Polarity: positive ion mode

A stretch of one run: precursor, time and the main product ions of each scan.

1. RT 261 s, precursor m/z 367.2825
Major (40-100%): 367.2834
Minor (0-10%): 346.1171 / 303.0889 / 267.0698 / 130.1645 / 126.0225 / 101.0606 / 92.0096 / 90.9768 / 84.0809 / 69.0704 / 60.0451

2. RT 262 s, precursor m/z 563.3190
Major (40-100%): 563.3175
Moderate (10-40%): 86.0965
Minor (0-10%): 441.7801 / 429.3004 / 192.1160 / 164.1539 / 140.0685 / 129.9695 / 97.9008 / 59.0839

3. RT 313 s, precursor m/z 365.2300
Major (40-100%): 365.2278
Minor (0-10%): 348.2881 / 272.0518 / 251.0408 / 72.0810

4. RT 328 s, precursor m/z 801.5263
Major (40-100%): 413.2659 / 411.2508
Moderate (10-40%): 412.2541
Minor (0-10%): 414.2702

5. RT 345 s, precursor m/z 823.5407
Major (40-100%): 449.2582 / 431.2516
Moderate (10-40%): 448.2434 / 413.2390
Minor (0-10%): 697.4192 / 668.8503 / 571.4803 / 432.2557 / 417.8410 / 396.1819 / 310.0070 / 251.7872 / 135.9153 / 86.0964 / 65.9970

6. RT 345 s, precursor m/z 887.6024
Major (40-100%): 495.3079
Moderate (10-40%): 496.3107 / 415.2810
Minor (0-10%): 630.5463 / 604.1069 / 531.9084 / 420.4824 / 413.2666 / 398.3695 / 86.0965 / 72.0811 / 70.0656

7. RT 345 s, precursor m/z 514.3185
Major (40-100%): 124.0395
Moderate (10-40%): 514.3231
Minor (0-10%): 449.2581 / 358.0136 / 355.2654 / 207.0547 / 84.0803

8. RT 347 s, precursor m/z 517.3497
Major (40-100%): 517.3480 / 449.2581
Moderate (10-40%): 431.2479 / 104.1070
Minor (0-10%): 467.2688 / 447.2381 / 435.1808 / 413.2356 / 388.1553 / 345.2715 / 292.0902 / 264.1992 / 229.1442 / 184.0733 / 86.0962 / 67.0548

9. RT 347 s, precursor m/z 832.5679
Major (40-100%): 299.2577
Moderate (10-40%): 440.2794 / 422.2668 / 300.2610 / 62.0604
Minor (0-10%): 694.6976 / 423.2705 / 412.8491 / 379.2244 / 364.1687 / 268.2646 / 155.0107 / 97.1010

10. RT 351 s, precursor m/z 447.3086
Major (40-100%): 447.3080
Moderate (10-40%): 119.0857
Minor (0-10%): 334.4139 / 282.7182 / 238.0687 / 184.1696 / 165.1995 / 135.0807 / 123.1185 / 120.0890 / 60.0053 / 59.9533

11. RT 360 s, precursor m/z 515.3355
Major (40-100%): 515.3307
Moderate (10-40%): 423.1891 / 198.9745
Minor (0-10%): 395.4547 / 379.0532 / 196.7936 / 60.9466

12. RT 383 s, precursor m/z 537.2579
Major (40-100%): 445.2104 / 198.9745
Moderate (10-40%): 537.2577
Minor (0-10%): 476.6734 / 70.9792

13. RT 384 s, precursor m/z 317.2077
Major (40-100%): 317.2078
Moderate (10-40%): 69.0703
Minor (0-10%): 269.1133 / 220.2247 / 213.0787 / 140.0164 / 136.0791 / 118.0681 / 109.1010 / 107.0856 / 97.1014 / 95.0856 / 81.0701 / 70.0655 / 58.0488

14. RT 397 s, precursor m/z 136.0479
Major (40-100%): 136.0486 / 71.0294
Moderate (10-40%): 83.0382 / 72.0281

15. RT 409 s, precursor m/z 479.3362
Major (40-100%): 479.3339
Moderate (10-40%): 165.0913 / 115.0365
Minor (0-10%): 254.9463 / 140.0685 / 133.0847 / 56.9188

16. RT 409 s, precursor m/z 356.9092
Major (40-100%): 220.9349 / 90.9766
Moderate (10-40%): 288.9219
Minor (0-10%): 95.0852

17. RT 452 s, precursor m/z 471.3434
Major (40-100%): 471.3431
Moderate (10-40%): 456.2746 / 322.2777 / 321.2767
Minor (0-10%): 369.0634 / 344.1861 / 328.2267 / 327.3741 / 264.1707 / 149.8056 / 123.9737 / 111.1074 / 90.9766 / 87.8950 / 50.9678

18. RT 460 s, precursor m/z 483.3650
Major (40-100%): 483.3673
Moderate (10-40%): 155.0108 / 115.0369
Minor (0-10%): 230.8923 / 98.9844 / 90.9766 / 64.9777 / 60.9953

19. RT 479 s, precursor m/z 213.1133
Major (40-100%): 213.1140
Moderate (10-40%): 149.9406 / 88.0757
Minor (0-10%): 198.2364 / 86.9886 / 53.0198

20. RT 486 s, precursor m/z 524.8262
Major (40-100%): 252.8764 / 184.8892
Moderate (10-40%): 320.8642
Minor (0-10%): 359.1728 / 252.0964 / 231.1617 / 131.0710 / 122.0238 / 90.9771 / 78.8892 / 76.0954

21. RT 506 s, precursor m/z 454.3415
Major (40-100%): 454.3413
Moderate (10-40%): 90.9767
Minor (0-10%): 305.2791 / 182.8946 / 172.0492 / 129.9888 / 107.0616

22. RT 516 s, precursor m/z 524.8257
Major (40-100%): 252.8761 / 184.8890
Moderate (10-40%): 320.8631
Minor (0-10%): 494.7329 / 406.7467 / 196.1906 / 191.0388 / 170.8281 / 90.9767 / 66.8852

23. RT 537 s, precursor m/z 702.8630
Major (40-100%): 226.9519 / 158.9646 / 90.9767
Moderate (10-40%): 184.0743
Minor (0-10%): 606.6774 / 572.9462 / 362.9271 / 240.9177

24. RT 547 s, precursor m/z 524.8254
Major (40-100%): 320.8636 / 252.8767 / 184.8889
Minor (0-10%): 254.1041 / 140.9347 / 90.9765

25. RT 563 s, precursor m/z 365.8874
Major (40-100%): 129.9876
Moderate (10-40%): 90.9767 / 62.9823
Minor (0-10%): 362.2597 / 184.8895 / 100.1361 / 100.0856 / 96.1022 / 56.9215 / 52.9592
